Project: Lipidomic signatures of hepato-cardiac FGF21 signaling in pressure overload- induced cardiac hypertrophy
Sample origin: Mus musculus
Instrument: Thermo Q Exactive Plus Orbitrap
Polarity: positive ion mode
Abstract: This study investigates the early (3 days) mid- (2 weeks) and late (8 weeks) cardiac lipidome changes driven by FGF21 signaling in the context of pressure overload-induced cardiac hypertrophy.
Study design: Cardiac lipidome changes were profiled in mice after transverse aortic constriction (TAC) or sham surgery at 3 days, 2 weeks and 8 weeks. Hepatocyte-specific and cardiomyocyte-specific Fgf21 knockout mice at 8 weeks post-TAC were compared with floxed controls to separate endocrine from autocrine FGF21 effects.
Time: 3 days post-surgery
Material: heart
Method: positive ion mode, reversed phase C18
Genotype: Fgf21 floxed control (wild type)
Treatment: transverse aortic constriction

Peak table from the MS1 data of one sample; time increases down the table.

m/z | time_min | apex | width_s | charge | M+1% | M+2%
754.5753 | 12.55 | 5.7e5 | 17 | 1 | 44 | 12
214.2275 | 12.55 | 1.3e5 | 237 | - | - | -
618.5822 | 12.55 | 8.4e4 | 14 | - | - | -
761.6538 | 12.57 | 1.3e6 | 17 | 1 | 45 | -
808.5862 | 12.57 | 2.4e5 | 18 | 1 | 55 | -
784.6398 | 12.57 | 7.7e4 | 16 | - | - | -
716.5595 | 12.58 | 8.6e4 | 16 | 1 | 47 | -
787.6676 | 12.58 | 8.4e4 | 13 | - | - | -
306.1907 | 12.58 | 7.7e4 | 83 | - | - | -
847.6901 | 12.61 | 1.2e5 | 16 | - | - | -
890.6634 | 12.61 | 1.2e5 | 20 | 1 | 49 | -
605.5509 | 12.63 | 1.8e5 | 14 | 1 | 45 | -
1492.1311 | 12.63 | 9.5e4 | 11 | 1 | 92 | -
833.6743 | 12.64 | 1.5e5 | 15 | 1 | 57 | -
768.5521 | 12.66 | 1.7e6 | 18 | 1 | 43 | -
847.6410 | 12.66 | 1.3e5 | 19 | - | - | -
872.6534 | 12.66 | 9.6e4 | 22 | 1 | 68 | -
784.5274 | 12.66 | 6.9e4 | 17 | - | - | -
848.6936 | 12.66 | 6.8e4 | 15 | - | - | -
790.5340 | 12.67 | 4.5e5 | 17 | 1 | 43 | -
660.5570 | 12.67 | 9.9e4 | 15 | 1 | 44 | -
195.1225 | 12.69 | 1.3e5 | 3 | - | - | -
846.6373 | 12.70 | 2.3e5 | 19 | - | - | -
284.2064 | 12.72 | 8.5e4 | 76 | - | - | -
774.5913 | 12.74 | 7.6e4 | 16 | - | - | -
1359.8498 | 12.79 | 3.2e5 | 13 | 1 | 68 | 32
767.5789 | 12.80 | 9.8e4 | 17 | - | - | -
211.1934 | 12.82 | 1.7e5 | 77 | - | - | -
1337.8683 | 12.84 | 1.5e5 | 12 | 1 | 84 | -
225.2090 | 12.87 | 2.0e5 | 78 | - | - | -
227.2060 | 12.87 | 6.6e4 | 65 | - | - | -
239.2246 | 12.88 | 9.3e4 | 78 | - | - | -
822.6542 | 12.91 | 1.2e5 | 16 | - | - | -
1333.8336 | 12.95 | 1.8e5 | 10 | 1 | 75 | 34
818.5680 | 12.95 | 1.6e5 | 16 | 1 | 50 | -
830.6482 | 12.95 | 1.3e5 | 8 | 1 | 55 | -
650.6201 | 12.95 | 8.3e4 | 8 | - | - | -
614.5485 | 12.95 | 8.1e4 | 8 | - | - | -
592.5668 | 12.97 | 4.5e5 | 10 | 1 | 40 | -
574.5560 | 12.97 | 2.6e5 | 10 | 1 | 42 | -
855.6608 | 12.97 | 1.3e5 | 11 | 1 | 71 | -
1311.8523 | 12.97 | 1.0e5 | 11 | 1 | 64 | -
796.5858 | 12.98 | 1.0e6 | 14 | 1 | 54 | -
856.6814 | 12.98 | 3.7e5 | 10 | 1 | 61 | 21
869.6767 | 12.98 | 2.1e5 | 12 | 1 | 62 | -
808.6662 | 12.98 | 2.1e5 | 8 | 1 | 50 | -
793.6129 | 12.98 | 2.0e5 | 11 | 1 | 53 | -
870.6971 | 12.98 | 1.9e5 | 11 | 1 | 70 | -
460.2689 | 12.98 | 1.7e5 | 89 | - | - | -
898.7287 | 12.98 | 1.5e5 | 10 | 1 | 67 | -
912.7438 | 12.98 | 1.1e5 | 10 | 1 | 58 | -
880.6126 | 12.98 | 1.0e5 | 13 | - | - | -
408.2591 | 12.98 | 7.9e4 | 71 | - | - | -
316.2114 | 12.98 | 7.6e4 | 93 | - | - | -
644.5979 | 13.00 | 3.8e5 | 8 | 1 | 44 | -
822.6013 | 13.00 | 3.4e5 | 15 | 1 | 65 | -
626.5869 | 13.00 | 1.9e5 | 5 | - | - | -
696.6498 | 13.00 | 1.5e5 | 19 | 1 | 52 | -
829.6531 | 13.00 | 1.2e5 | 10 | - | - | -
613.6792 | 13.00 | 9.7e4 | 11 | - | - | -
613.9295 | 13.00 | 7.4e4 | 7 | - | - | -
831.6945 | 13.03 | 1.3e6 | 10 | 1 | 55 | 13
876.6477 | 13.03 | 2.7e5 | 15 | 1 | 61 | -
853.6764 | 13.03 | 1.7e5 | 11 | 1 | 45 | -
782.6508 | 13.03 | 1.2e5 | 5 | - | - | -
835.6661 | 13.03 | 8.6e4 | 9 | - | - | -
386.2534 | 13.03 | 7.9e4 | 90 | - | - | -
813.6841 | 13.05 | 9.1e5 | 15 | 1 | 50 | 13
794.5674 | 13.05 | 2.7e5 | 10 | 1 | 47 | -
386.2898 | 13.05 | 7.0e4 | 74 | - | - | -
343.2949 | 13.05 | 6.5e4 | 6 | - | - | -
805.6791 | 13.08 | 8.2e5 | 8 | 1 | 51 | 12
354.2845 | 13.08 | 3.1e5 | 249 | - | - | -
827.6611 | 13.08 | 8.5e4 | 5 | - | - | -
372.3104 | 13.08 | 7.2e4 | 11 | - | - | -
171.1854 | 13.10 | 1.1e6 | 290 | - | - | -
610.6244 | 13.10 | 3.7e5 | 25 | 1 | 45 | -
568.5661 | 13.10 | 3.0e5 | 7 | - | - | -
240.2431 | 13.10 | 2.4e5 | 286 | - | - | -
1204.7770 | 13.10 | 1.3e5 | 11 | 1 | 71 | -
512.4156 | 13.10 | 1.3e5 | 151 | - | - | -
562.4030 | 13.10 | 9.5e4 | 20 | - | - | -
244.1904 | 13.10 | 7.4e4 | 219 | - | - | -
488.3216 | 13.10 | 6.8e4 | 30 | - | - | -
662.5718 | 13.11 | 5.1e5 | 6 | - | - | -
798.6017 | 13.11 | 4.0e5 | 9 | - | - | -
872.6771 | 13.11 | 3.8e5 | 6 | - | - | -
623.6197 | 13.11 | 2.9e5 | 22 | 1 | 35 | -
438.3785 | 13.11 | 2.3e5 | 126 | - | - | -
599.5032 | 13.11 | 2.1e5 | 17 | 1 | 52 | -
424.3629 | 13.11 | 2.0e5 | 69 | - | - | -
756.5913 | 13.11 | 1.8e5 | 7 | 1 | 50 | -
748.2610 | 13.11 | 1.6e5 | 8 | 2 | 94 | -
808.5821 | 13.11 | 1.3e5 | 44 | 1 | 56 | -
636.5566 | 13.11 | 1.3e5 | 26 | - | - | -
556.4421 | 13.11 | 1.3e5 | 108 | - | - | -
408.3678 | 13.11 | 1.0e5 | 35 | - | - | -
599.0100 | 13.11 | 9.0e4 | 8 | - | - | -
658.5104 | 13.11 | 8.8e4 | 23 | - | - | -
872.6543 | 13.11 | 8.5e4 | 8 | - | - | -
380.3366 | 13.11 | 8.4e4 | 75 | - | - | -
162.1276 | 13.11 | 8.0e4 | 180 | - | - | -
863.6371 | 13.11 | 7.8e4 | 16 | - | - | -
856.5827 | 13.11 | 7.4e4 | 21 | - | - | -
573.4399 | 13.11 | 7.4e4 | 8 | - | - | -
352.3052 | 13.11 | 7.2e4 | 22 | - | - | -
628.4998 | 13.11 | 7.0e4 | 17 | - | - | -
464.3217 | 13.11 | 6.7e4 | 88 | - | - | -
634.4526 | 13.11 | 6.7e4 | 24 | - | - | -
746.6061 | 13.14 | 1.2e6 | 13 | 1 | 48 | 8
742.5750 | 13.14 | 2.9e5 | 7 | - | - | -
526.4312 | 13.14 | 2.2e5 | 24 | - | - | -
570.4574 | 13.14 | 1.9e5 | 47 | - | - | -
614.4838 | 13.14 | 1.5e5 | 19 | - | - | -
768.5904 | 13.14 | 1.2e5 | 15 | - | - | -
1187.7497 | 13.14 | 1.0e5 | 11 | 1 | 85 | -
584.4731 | 13.14 | 1.0e5 | 22 | - | - | -
600.4682 | 13.14 | 1.0e5 | 17 | - | - | -
272.2580 | 13.14 | 8.5e4 | 178 | - | - | -
326.3778 | 13.14 | 7.3e4 | 27 | - | - | -
820.5839 | 13.14 | 6.9e4 | 7 | - | - | -
565.5665 | 13.18 | 1.5e6 | 17 | 1 | 37 | 8
762.6017 | 13.18 | 1.4e6 | 24 | 1 | 49 | -
666.6870 | 13.18 | 1.3e6 | 12 | 1 | 41 | 11
810.5998 | 13.18 | 1.3e6 | 23 | 1 | 46 | -
825.6831 | 13.18 | 1.1e6 | 8 | 1 | 53 | -
759.6379 | 13.18 | 1.1e6 | 21 | 1 | 44 | -
786.6014 | 13.18 | 1.0e6 | 25 | 1 | 54 | -
891.6940 | 13.18 | 9.1e5 | 6 | - | - | -
864.6466 | 13.18 | 7.4e5 | 8 | 1 | 51 | -
758.5699 | 13.18 | 5.6e5 | 34 | 1 | 43 | -
811.6681 | 13.18 | 4.6e5 | 18 | 1 | 56 | -
786.6564 | 13.18 | 4.2e5 | 19 | - | - | -
874.6482 | 13.18 | 3.2e5 | 9 | 1 | 45 | -
482.4047 | 13.18 | 3.0e5 | 22 | 1 | 33 | -
790.5747 | 13.18 | 2.8e5 | 22 | 1 | 45 | -
846.6691 | 13.18 | 2.7e5 | 18 | 1 | 45 | -
784.5862 | 13.18 | 2.2e5 | 29 | 1 | 52 | -
720.5905 | 13.18 | 2.1e5 | 22 | - | - | -
792.5904 | 13.18 | 2.1e5 | 33 | 1 | 47 | -
468.3895 | 13.18 | 1.5e5 | 364 | - | - | -
394.3521 | 13.18 | 1.5e5 | 25 | - | - | -
460.2901 | 13.18 | 1.1e5 | 37 | - | - | -
813.6193 | 13.18 | 1.0e5 | 21 | - | - | -
284.3307 | 13.18 | 1.0e5 | 111 | - | - | -
448.3264 | 13.18 | 8.7e4 | 25 | - | - | -
330.2272 | 13.18 | 8.5e4 | 91 | - | - | -
227.2115 | 13.18 | 6.7e4 | 102 | - | - | -
346.3462 | 13.18 | 6.6e4 | 19 | - | - | -
840.6472 | 13.21 | 1.7e6 | 17 | 1 | 53 | 18
806.5697 | 13.21 | 1.3e6 | 35 | 1 | 59 | 14
826.5711 | 13.21 | 1.1e6 | 10 | 1 | 58 | -
734.5698 | 13.21 | 6.8e5 | 25 | 1 | 41 | 13
822.6355 | 13.21 | 4.3e5 | 12 | 1 | 57 | -
782.5701 | 13.21 | 4.2e5 | 32 | 1 | 40 | -
496.4203 | 13.21 | 1.8e5 | 25 | - | - | -
452.3940 | 13.21 | 1.7e5 | 26 | - | - | -
818.6409 | 13.21 | 1.7e5 | 17 | 1 | 58 | -
596.5972 | 13.21 | 1.6e5 | 31 | - | - | -
492.4042 | 13.21 | 1.2e5 | 30 | - | - | -
400.3778 | 13.21 | 9.0e4 | 25 | - | - | -
372.3467 | 13.21 | 8.7e4 | 108 | - | - | -
275.2769 | 13.21 | 8.7e4 | 32 | - | - | -
422.3835 | 13.21 | 7.9e4 | 34 | - | - | -
458.3111 | 13.21 | 6.7e4 | 26 | - | - | -
612.5925 | 13.24 | 6.0e5 | 8 | - | - | -
821.6496 | 13.24 | 5.6e5 | 10 | 1 | 46 | 44
806.6738 | 13.24 | 1.5e5 | 10 | - | - | -
540.4469 | 13.24 | 1.4e5 | 26 | - | - | -
416.3730 | 13.24 | 1.2e5 | 30 | - | - | -
830.5688 | 13.24 | 1.2e5 | 32 | - | - | -
459.4748 | 13.24 | 1.0e5 | 31 | - | - | -
372.3180 | 13.24 | 9.0e4 | 19 | - | - | -
450.3060 | 13.24 | 8.4e4 | 84 | - | - | -
380.2639 | 13.24 | 6.8e4 | 81 | - | - | -
866.6627 | 13.28 | 1.2e6 | 17 | 1 | 53 | 15
368.4245 | 13.28 | 7.2e5 | 117 | 1 | 29 | -
341.3043 | 13.28 | 7.1e5 | 8 | - | - | -
792.5536 | 13.28 | 3.5e5 | 27 | 1 | 46 | -
478.3886 | 13.28 | 2.7e5 | 21 | - | - | -
770.6040 | 13.28 | 2.3e5 | 8 | - | - | -
430.3885 | 13.28 | 1.8e5 | 29 | - | - | -
852.6468 | 13.28 | 1.8e5 | 12 | 1 | 69 | -
714.5879 | 13.28 | 1.6e5 | 33 | - | - | -
436.3416 | 13.28 | 1.1e5 | 27 | - | - | -
728.6029 | 13.28 | 9.0e4 | 31 | - | - | -
474.3421 | 13.28 | 8.9e4 | 24 | - | - | -
487.3924 | 13.28 | 8.9e4 | 8 | - | - | -
444.2954 | 13.28 | 8.7e4 | 83 | - | - | -
282.2787 | 13.28 | 8.0e4 | 25 | - | - | -
329.0048 | 13.28 | 7.7e4 | 253 | - | - | -
748.5272 | 13.28 | 7.7e4 | 14 | - | - | -
472.4356 | 13.28 | 7.5e4 | 28 | - | - | -
486.5027 | 13.31 | 4.4e5 | 26 | 1 | 35 | -
425.4903 | 13.31 | 2.3e5 | 42 | - | - | -
796.6202 | 13.31 | 1.9e5 | 12 | - | - | -
450.3572 | 13.31 | 1.5e5 | 25 | - | - | -
778.5539 | 13.31 | 9.5e4 | 12 | - | - | -
515.4239 | 13.31 | 9.3e4 | 22 | - | - | -
490.3372 | 13.31 | 8.9e4 | 30 | - | - | -
